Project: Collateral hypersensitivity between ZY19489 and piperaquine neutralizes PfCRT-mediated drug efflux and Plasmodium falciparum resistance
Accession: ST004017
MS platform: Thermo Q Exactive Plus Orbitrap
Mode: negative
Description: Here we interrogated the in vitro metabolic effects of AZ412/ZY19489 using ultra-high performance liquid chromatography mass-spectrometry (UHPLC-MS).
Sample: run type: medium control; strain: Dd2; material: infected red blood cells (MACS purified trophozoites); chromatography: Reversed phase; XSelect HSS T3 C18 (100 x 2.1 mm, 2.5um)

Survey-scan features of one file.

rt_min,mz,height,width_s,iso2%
7.02,292.912,8.4e4,9,-
7.02,194.911,7.4e4,4,-
7.02,176.930,6.6e4,2,-
7.03,116.928,4.2e5,8,-
7.03,194.941,4.0e5,3,-
7.04,121.029,5.3e5,11,-
7.05,194.938,8.3e4,9,-
7.08,140.976,4.6e5,6,-
7.08,163.061,2.7e5,19,-
7.08,197.895,1.0e5,26,-
7.08,194.960,7.2e4,4,-
7.09,156.103,4.7e5,37,-
7.09,392.905,4.2e5,27,-
7.09,292.888,1.7e5,3,-
7.09,194.974,1.6e5,6,-
7.09,176.932,1.5e5,5,-
7.09,588.858,1.4e5,24,-
7.09,194.962,8.7e4,11,-
7.09,390.887,8.3e4,11,-
7.09,292.956,7.5e4,4,-
7.09,292.974,7.2e4,5,-
7.10,194.926,4.1e5,3,-
7.10,141.092,3.3e5,3,-
7.10,194.965,2.9e5,2,-
7.10,136.892,2.8e5,2,-
7.10,292.886,1.4e5,4,-
7.10,176.918,1.1e5,3,-
7.10,176.952,7.6e4,5,-
7.11,159.102,5.3e5,5,-
7.11,194.966,2.7e5,8,-
7.11,176.940,1.6e5,27,-
7.11,194.908,9.8e4,9,-
7.12,158.925,3.6e5,8,-
7.12,176.939,1.6e5,18,-
7.12,194.934,1.0e5,3,-
7.12,194.984,8.3e4,6,-
7.12,177.940,7.2e4,24,-
7.12,686.835,6.7e4,20,-
7.13,194.942,5.9e5,7,-
7.13,178.940,3.2e5,28,-
7.13,490.881,1.9e5,25,-
7.13,176.932,1.8e5,8,-
7.13,139.980,1.3e5,19,-
7.13,639.766,8.6e4,17,-
7.14,141.092,3.5e5,4,-
7.14,194.975,1.6e5,6,-
7.14,391.905,8.7e4,19,-
7.14,292.976,7.4e4,5,-
7.16,194.918,1.9e5,11,-
7.16,194.973,1.4e5,7,-
7.17,194.950,5.8e5,20,-
7.17,195.950,2.7e5,24,-
7.17,782.808,2.4e5,23,-
7.17,495.867,6.2e4,17,-
7.18,140.976,5.3e5,14,-
7.18,226.145,4.8e5,9,-
7.18,194.926,2.8e5,4,-
7.18,157.123,2.4e5,29,-
7.18,144.030,7.5e4,23,-
7.18,159.102,5.6e5,3,-
7.18,158.925,3.9e5,16,-
7.18,194.558,8.2e4,11,-
7.19,293.927,2.0e5,27,-
7.19,390.887,9.6e4,18,-
7.20,156.991,1.8e5,18,-
7.20,176.932,1.6e5,12,-
7.20,176.933,1.3e5,8,-
7.20,159.965,6.3e4,27,-
7.20,537.738,6.3e4,17,-
7.21,200.098,4.4e5,11,-
7.21,157.087,4.0e5,16,-
7.21,398.886,1.4e5,21,-
7.21,292.934,1.3e5,19,-
7.21,390.914,9.3e4,27,-
7.21,716.006,7.8e4,15,-
7.22,116.072,5.9e5,16,-
7.22,114.056,4.2e5,17,-
7.22,292.915,2.9e5,7,-
7.22,496.863,2.0e5,23,-
7.22,122.966,7.1e4,17,-
7.23,100.933,1.3e5,36,-
7.23,512.822,7.6e4,20,-
7.24,194.976,1.8e5,3,-
7.24,292.886,1.4e5,2,-
7.25,200.098,5.1e5,2,-
7.25,159.102,5.0e5,6,-
7.25,164.072,4.6e5,15,-
7.25,194.966,3.4e5,3,-
7.25,292.932,2.8e5,27,-
7.25,128.035,2.6e5,13,-
7.25,194.954,1.6e5,12,-
7.25,292.959,1.4e5,3,-
7.25,194.930,1.2e5,8,-
7.25,176.953,9.3e4,8,-
7.25,292.937,7.7e4,25,-
7.25,292.870,6.6e4,5,-
7.27,96.982,1.8e5,5,-
7.27,194.980,9.7e4,3,-
7.28,194.956,1.1e5,5,-
7.28,174.947,8.2e4,27,-
7.29,96.971,5.0e5,2,-
7.29,96.977,3.9e5,4,-
7.29,292.915,2.8e5,15,-
7.29,757.921,2.0e5,26,-
7.29,96.981,1.3e5,6,-
7.29,130.944,1.1e5,38,-
7.29,178.973,6.8e4,14,-
7.30,96.963,5.1e5,9,-
7.30,96.976,3.8e5,3,-
7.30,96.960,3.3e5,2,-
7.30,194.918,2.0e5,6,-
7.30,96.980,1.9e5,5,-
7.30,176.919,6.7e4,9,-
7.31,96.976,3.4e5,3,-
7.31,194.976,1.1e5,5,-
7.31,292.871,7.7e4,9,-
7.33,292.916,2.0e5,9,-
7.33,96.983,1.4e5,3,-
7.33,390.889,6.9e4,7,-
7.35,132.030,9.2e4,26,-
7.35,167.837,6.7e4,9,-
7.35,624.801,6.7e4,16,-
7.36,170.833,1.0e5,6,-
7.37,96.956,1.5e5,3,-
7.37,96.984,1.5e5,2,-
7.37,96.972,1.4e5,5,-
7.37,194.985,9.1e4,2,-
7.37,194.964,9.1e4,5,-
7.38,412.882,5.6e5,17,-
7.38,116.928,3.5e5,5,-
7.38,164.072,3.3e5,4,-
7.38,194.966,2.7e5,3,-
7.38,194.926,2.2e5,3,-
7.38,292.959,1.3e5,3,-
7.38,194.909,8.8e4,3,-
7.38,292.885,8.8e4,3,-
7.38,176.932,7.9e4,4,-
7.38,312.884,6.2e4,7,-
7.39,154.928,9.9e4,6,-
7.40,510.859,2.9e5,13,-
7.40,153.868,1.4e5,8,-
7.40,706.813,1.2e5,16,-
7.40,292.961,6.7e4,6,-
7.41,172.098,4.5e5,8,-
7.41,232.119,2.5e5,9,-
7.41,608.836,1.8e5,13,-
7.41,194.918,1.2e5,5,-
7.41,155.866,1.0e5,8,-
7.41,132.943,9.2e4,7,-
7.42,216.928,2.2e5,6,-
7.43,193.816,3.5e5,2,-
7.43,160.842,1.5e5,4,-
7.43,196.811,1.4e5,4,-
7.43,162.839,1.2e5,4,-
7.44,314.905,4.0e5,16,-
7.44,121.030,3.3e5,2,-
7.44,194.927,2.0e5,3,-
7.44,96.977,1.9e5,3,-
7.44,150.889,1.6e5,12,-
7.44,194.967,1.5e5,3,-
7.44,264.173,1.3e5,5,28
7.44,292.888,7.3e4,2,-
7.45,135.895,4.7e5,8,29
7.45,96.976,3.1e5,6,-
7.45,216.928,3.0e5,12,-
7.45,96.961,1.1e5,5,-
7.45,218.107,8.8e4,4,-
7.46,96.971,2.4e5,4,-
7.46,270.140,1.4e5,5,-
7.46,250.158,1.3e5,5,-
7.46,272.137,1.1e5,4,-
7.46,265.169,1.1e5,4,-
7.48,234.798,8.4e4,2,-
7.49,135.030,1.5e5,9,-
7.49,282.184,9.8e4,28,-
7.49,284.155,8.3e4,5,-
7.49,88.988,6.2e4,9,-
7.50,171.041,1.1e5,8,-
7.50,216.093,9.9e4,31,-
7.50,149.045,7.5e4,9,-
7.50,218.090,7.4e4,17,-
7.50,252.905,7.1e4,14,-
7.50,180.859,6.4e4,18,-
7.51,114.056,4.5e5,32,-
7.51,163.061,3.5e5,37,-
7.51,105.019,3.1e5,30,-
7.51,234.802,3.1e5,9,-
7.51,141.017,2.9e5,11,-
7.51,236.799,2.8e5,8,-
7.51,230.801,2.0e5,7,-
7.51,234.799,1.9e5,7,-
7.51,228.804,1.9e5,7,-
7.51,231.803,1.9e5,8,-
7.51,232.801,1.8e5,9,-
7.51,233.800,1.8e5,9,-
7.51,236.804,1.3e5,7,-
7.51,233.803,1.2e5,7,-
7.51,296.200,1.1e5,16,32
7.51,235.800,1.1e5,7,-
7.51,238.801,1.1e5,8,-
7.51,232.799,1.0e5,8,-
7.51,310.215,8.6e4,28,-
7.51,238.796,8.6e4,8,-
7.51,312.195,8.2e4,20,-
7.55,157.087,4.2e5,32,-
7.55,154.928,4.0e5,21,-
7.55,284.163,8.6e4,16,-
7.56,171.103,2.3e5,37,-
7.56,156.925,1.4e5,21,-
7.66,173.057,1.8e5,8,-
7.69,203.098,1.6e5,31,-
7.81,267.011,3.3e5,6,9
7.86,92.928,2.7e5,26,-
7.86,248.142,8.0e4,22,-
7.87,362.167,1.1e5,28,-
7.88,144.035,4.0e5,29,-
7.88,204.092,2.9e5,32,-
7.88,146.032,2.7e5,29,-
7.88,201.101,2.2e5,33,-
7.88,209.058,1.2e5,21,34
7.88,194.095,9.4e4,21,-
7.88,143.035,7.5e4,18,-
7.88,366.161,7.0e4,30,-
7.89,264.137,2.0e5,19,-
7.90,253.101,2.0e5,30,105
7.90,274.152,2.0e5,19,-
7.91,260.154,4.1e5,18,-
7.91,144.066,4.0e5,18,-
7.91,131.035,3.2e5,11,-
7.91,272.155,3.1e5,21,-
7.91,199.038,2.8e5,12,-
7.91,94.925,2.1e5,26,-
7.91,158.082,2.0e5,14,-
7.91,144.870,1.7e5,10,-
7.91,364.164,1.6e5,26,-
7.91,146.867,1.6e5,11,-
7.91,262.121,1.4e5,17,-
7.91,201.035,9.1e4,14,-
7.92,116.035,4.0e5,9,-
7.92,145.050,3.6e5,13,-
7.92,133.051,1.8e5,13,-
7.92,130.051,1.5e5,20,-
7.92,197.022,1.1e5,14,-
7.93,128.023,5.6e5,5,-
7.93,102.020,9.2e4,21,-
7.93,219.045,7.7e4,12,-
7.94,119.035,4.2e5,16,-
7.95,128.031,6.0e5,5,-
7.95,128.049,5.8e5,3,-
7.95,105.019,3.2e5,16,-
7.95,128.016,3.2e5,3,-
7.95,217.048,2.5e5,13,-
7.95,88.004,1.3e5,20,-
7.96,116.035,6.1e5,3,-
7.96,114.056,5.8e5,2,-
7.96,128.040,5.0e5,7,-
7.96,128.054,4.5e5,3,-
7.96,94.981,3.9e5,5,-
7.96,128.241,3.6e5,3,-
7.96,161.045,2.1e5,113,-
7.96,98.025,1.9e5,8,-
7.96,118.051,1.8e5,30,-
7.96,112.937,1.5e5,6,-
7.96,165.009,1.5e5,4,-
7.96,142.051,1.4e5,18,-
7.96,420.227,1.4e5,38,-
7.96,187.097,1.0e5,15,-
7.96,171.077,1.0e5,8,-
7.96,257.928,8.5e4,6,-
7.96,202.108,7.2e4,9,-
7.97,128.243,2.6e5,4,-
7.97,111.020,1.1e5,48,-
7.98,400.946,3.2e5,4,-
7.98,200.969,2.0e5,5,-
7.98,418.230,1.1e5,31,-
7.98,104.035,6.7e4,27,-
7.98,402.942,6.5e4,4,-
7.98,158.046,4.7e5,7,-
7.98,163.997,7.2e4,4,-
7.98,112.040,7.1e4,29,-
8.00,279.060,1.2e5,4,-
8.00,242.007,1.2e5,3,-
8.00,221.951,1.0e5,6,-
8.00,254.016,9.2e4,3,-
8.00,145.062,8.5e4,13,-
8.00,273.073,6.3e4,2,-
8.01,126.020,5.6e5,7,-
8.01,136.892,4.2e5,11,-
8.01,185.994,2.7e5,17,-
8.01,227.960,1.1e5,3,-
8.01,319.928,1.1e5,3,-
8.01,187.991,9.2e4,8,-
8.02,181.072,3.2e5,6,-
8.02,194.946,2.9e5,3,-
8.02,88.040,2.5e5,44,-
8.02,128.054,2.1e5,2,-
8.02,128.005,1.9e5,2,-
8.02,201.802,1.6e5,7,-
8.02,135.895,1.5e5,13,-
8.02,128.076,1.2e5,3,-
8.02,210.038,1.0e5,28,-
8.02,128.010,9.6e4,7,-
8.02,132.900,7.1e4,11,-
8.05,117.075,8.5e4,19,-
8.06,146.046,1.7e5,7,-
8.06,216.928,1.4e5,26,-
8.06,176.936,1.2e5,18,-
8.06,148.044,8.8e4,37,-
8.07,194.946,3.8e5,19,-
8.07,119.035,2.6e5,36,-
8.07,115.040,2.1e5,94,-
8.07,314.905,6.7e4,17,-
8.07,115.059,6.6e4,37,-
8.08,134.047,1.2e5,38,-
8.09,131.091,3.2e5,69,-
8.13,129.056,1.9e5,85,-
8.14,137.969,5.3e5,8,-
8.14,154.928,4.1e5,30,-
8.14,181.959,1.4e5,9,-
8.14,152.002,9.1e4,6,-
8.14,123.007,8.0e4,41,-
8.15,181.072,3.1e5,89,-
8.15,156.925,1.2e5,30,-
8.15,137.023,8.1e4,31,-
8.19,216.093,9.2e4,27,-
8.20,111.004,1.1e5,47,-
8.21,163.061,5.8e5,93,-
8.21,212.887,7.0e4,23,-
8.21,218.090,6.7e4,25,-
8.21,110.008,6.2e4,42,-
8.27,105.019,2.0e5,52,-
8.31,209.059,7.1e4,67,-
8.32,116.972,1.7e5,70,-
8.34,272.155,1.3e5,32,67
8.35,101.024,1.3e5,94,-
8.35,121.011,1.2e5,60,-
8.37,239.129,8.5e4,367,-
8.39,165.018,6.9e4,63,-
8.40,117.056,9.1e4,93,-
8.40,102.056,7.5e4,94,-
8.42,208.075,8.3e4,60,-
8.42,194.095,8.3e4,64,-
8.43,157.087,5.9e5,101,-
8.43,154.015,2.2e5,63,-
8.43,223.082,1.8e5,94,-
8.43,195.043,9.0e4,63,-
8.43,205.052,7.7e4,64,-
8.44,211.074,1.0e5,43,-
8.44,131.071,6.7e4,86,-
8.44,129.015,6.4e4,47,-
8.45,176.037,3.8e5,67,-
8.45,155.011,3.0e5,64,-
8.45,151.023,1.4e5,63,-
8.46,185.118,7.4e4,448,-
8.47,264.137,8.4e4,68,-
8.50,135.027,9.0e4,63,-
8.50,203.037,6.2e4,67,-
8.55,190.053,8.0e4,63,-
8.56,173.026,1.4e5,67,-
8.56,221.067,1.0e5,93,-
8.57,114.896,1.3e5,8,-
8.58,289.995,7.9e4,5,-
8.59,116.893,1.2e5,8,-
8.64,101.005,1.3e5,67,-
8.65,159.011,1.3e5,67,-
8.65,109.008,1.1e5,57,-
8.69,152.019,5.1e5,62,-
8.69,171.103,3.5e5,448,-
8.69,151.020,8.4e4,55,-
8.69,133.009,6.6e4,63,-
8.70,175.097,1.0e5,72,-
8.73,159.030,1.4e5,7,-
8.73,189.058,8.3e4,75,-
8.73,197.022,8.3e4,56,-
8.75,199.134,8.4e4,379,-
8.76,135.045,2.4e5,92,-
8.76,134.047,1.0e5,44,-
8.76,99.045,9.1e4,71,-
8.76,146.027,7.9e4,69,-
8.77,175.042,4.3e5,57,-
8.77,174.045,9.7e4,61,-
8.77,161.026,7.9e4,61,-
8.81,150.056,7.8e4,72,-
8.84,138.020,1.5e5,8,-
8.87,178.973,1.1e5,55,-
8.90,196.026,8.1e4,54,-
8.93,119.035,1.9e5,27,-
8.93,227.202,9.5e4,364,-
8.93,112.986,6.9e4,67,-
8.98,150.023,6.9e4,52,-
9.00,233.155,7.0e4,352,-
9.02,155.002,1.2e5,64,-
9.02,159.030,6.6e4,8,-
9.03,127.001,2.9e5,55,-
9.03,219.087,2.1e5,63,-
9.03,199.170,1.3e5,413,-
9.05,185.155,1.0e5,365,-
9.06,157.123,2.6e5,363,-
9.06,223.020,1.2e5,53,-
9.07,141.092,4.4e5,360,-
